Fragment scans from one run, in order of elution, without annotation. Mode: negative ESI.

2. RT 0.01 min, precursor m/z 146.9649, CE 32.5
Large (above 25% of base peak)	61.987

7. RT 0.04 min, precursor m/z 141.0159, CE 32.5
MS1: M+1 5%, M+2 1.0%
Large (above 25% of base peak)	59.012

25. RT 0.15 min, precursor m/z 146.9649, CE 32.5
Large (above 25% of base peak)	61.987

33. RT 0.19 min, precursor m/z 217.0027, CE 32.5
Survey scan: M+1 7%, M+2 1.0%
Large (above 25% of base peak)	59.012 78.958 96.968 174.992
Medium (5-25%)	92.099 116.927 184.857 198.917 199.850 217.003
Small (below 5%)	92.104 202.860

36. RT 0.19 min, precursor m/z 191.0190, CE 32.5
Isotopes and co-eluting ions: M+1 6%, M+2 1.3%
Large (above 25% of base peak)	85.028 87.007 111.007
Medium (5-25%)	129.018 191.019
Small (below 5%)	57.033 173.008

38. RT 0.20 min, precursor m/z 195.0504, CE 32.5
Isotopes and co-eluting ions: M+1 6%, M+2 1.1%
Large (above 25% of base peak)	75.007 129.018 195.050
Medium (5-25%)	59.012 71.012 85.028 87.007 89.023 99.007 177.040
Small (below 5%)	57.033 72.992 96.968 159.029

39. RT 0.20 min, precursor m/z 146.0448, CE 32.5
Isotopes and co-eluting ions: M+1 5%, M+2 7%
Large (above 25% of base peak)	102.055 128.034 146.045
Small (below 5%)	74.023

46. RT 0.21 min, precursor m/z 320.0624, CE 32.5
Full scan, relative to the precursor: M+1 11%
Large (above 25% of base peak)	110.023 128.034
Medium (5-25%)	92.099 92.927 111.008 196.060 240.051
Small (below 5%)	64.048 92.104 94.924 132.023

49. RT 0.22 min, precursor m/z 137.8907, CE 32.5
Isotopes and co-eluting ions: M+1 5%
Large (above 25% of base peak)	137.891
Small (below 5%)	55.937 92.102 100.925 108.020

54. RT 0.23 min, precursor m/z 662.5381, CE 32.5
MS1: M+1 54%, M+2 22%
Large (above 25% of base peak)	92.098 92.927 94.924
Medium (5-25%)	51.075 92.104 96.921 172.053 307.294 459.760

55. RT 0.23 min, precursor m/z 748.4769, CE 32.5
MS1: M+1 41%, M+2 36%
Large (above 25% of base peak)	92.927 94.924
Medium (5-25%)	87.938 92.103 96.921 150.885 266.803 268.801 381.191

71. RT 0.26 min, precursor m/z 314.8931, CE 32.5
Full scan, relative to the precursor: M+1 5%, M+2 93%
Large (above 25% of base peak)	92.927
Small (below 5%)	116.971 150.886

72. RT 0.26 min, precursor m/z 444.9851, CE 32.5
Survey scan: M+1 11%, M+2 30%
Large (above 25% of base peak)	116.971
Medium (5-25%)	59.012 141.016
Small (below 5%)	198.975 280.895

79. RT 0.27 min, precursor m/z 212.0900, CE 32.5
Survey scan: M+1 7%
Large (above 25% of base peak)	130.086
Medium (5-25%)	154.011 154.061
Small (below 5%)	88.039

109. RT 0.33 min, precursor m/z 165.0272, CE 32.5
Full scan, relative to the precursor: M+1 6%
Large (above 25% of base peak)	83.024
Small (below 5%)	96.968

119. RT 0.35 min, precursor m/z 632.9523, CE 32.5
Large (above 25% of base peak)	141.016
Medium (5-25%)	59.012 222.937 223.020 304.939 305.025 386.942
Small (below 5%)	68.068 92.102 241.032 598.578

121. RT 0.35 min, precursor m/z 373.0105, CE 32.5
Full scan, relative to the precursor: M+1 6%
Large (above 25% of base peak)	59.012 92.927 127.000 141.016
Medium (5-25%)	87.951 129.163 150.885 180.231 184.997 185.930 216.875 286.870 350.063

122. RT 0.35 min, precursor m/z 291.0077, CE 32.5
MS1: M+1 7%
Large (above 25% of base peak)	59.012 92.927 127.000
Medium (5-25%)	92.098 92.103 124.989 141.016 150.886
Small (below 5%)	57.074

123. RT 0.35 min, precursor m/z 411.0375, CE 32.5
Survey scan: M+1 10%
Large (above 25% of base peak)	83.024 92.926 141.016 165.027 246.982
Medium (5-25%)	59.012 92.100 94.924 135.878 141.816 234.867 292.825 352.798 372.307

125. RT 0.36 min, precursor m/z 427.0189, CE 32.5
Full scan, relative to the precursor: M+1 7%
Large (above 25% of base peak)	59.012 92.099 141.016
Medium (5-25%)	82.878 83.024 120.161 282.838

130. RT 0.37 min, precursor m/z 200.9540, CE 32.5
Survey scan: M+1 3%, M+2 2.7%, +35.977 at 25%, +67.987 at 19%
Large (above 25% of base peak)	59.012 78.958 118.968
Medium (5-25%)	200.954
Small (below 5%)	94.923 164.041 195.053

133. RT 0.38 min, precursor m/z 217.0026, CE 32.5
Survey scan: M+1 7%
Large (above 25% of base peak)	59.012 78.958 96.968 174.992
Medium (5-25%)	94.924 217.002
Small (below 5%)	61.932 96.921 176.011 195.166 198.917

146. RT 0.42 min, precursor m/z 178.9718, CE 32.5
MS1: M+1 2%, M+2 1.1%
Large (above 25% of base peak)	78.958 96.968

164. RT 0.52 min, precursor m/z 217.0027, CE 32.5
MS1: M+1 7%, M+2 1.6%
Large (above 25% of base peak)	59.012 174.991
Medium (5-25%)	78.958 96.968 217.002
Small (below 5%)	54.902 91.091 108.969 198.917

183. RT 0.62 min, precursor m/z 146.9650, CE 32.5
Large (above 25% of base peak)	61.987

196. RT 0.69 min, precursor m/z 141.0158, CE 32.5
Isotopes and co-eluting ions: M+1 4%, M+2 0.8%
Large (above 25% of base peak)	59.012

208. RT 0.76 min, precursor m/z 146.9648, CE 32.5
Large (above 25% of base peak)	61.987

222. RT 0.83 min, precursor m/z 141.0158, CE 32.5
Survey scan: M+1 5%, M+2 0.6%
Large (above 25% of base peak)	59.012

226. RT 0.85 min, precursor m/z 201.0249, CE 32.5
Large (above 25% of base peak)	59.012
Medium (5-25%)	157.035 158.892 201.025
Small (below 5%)	58.033 77.928

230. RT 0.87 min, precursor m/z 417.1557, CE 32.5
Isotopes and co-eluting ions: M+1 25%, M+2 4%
Large (above 25% of base peak)	59.012

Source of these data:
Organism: Homo sapiens
MS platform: Thermo Q Exactive Orbitrap
Sample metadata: strain: A375; material: melanoma cells; method: negative ion mode, C18 reversed phase; extract: methanol; chromatography: Reversed phase; Phenomenex Kinetex C18 (30 x 2.1mm,1.7 um)
Data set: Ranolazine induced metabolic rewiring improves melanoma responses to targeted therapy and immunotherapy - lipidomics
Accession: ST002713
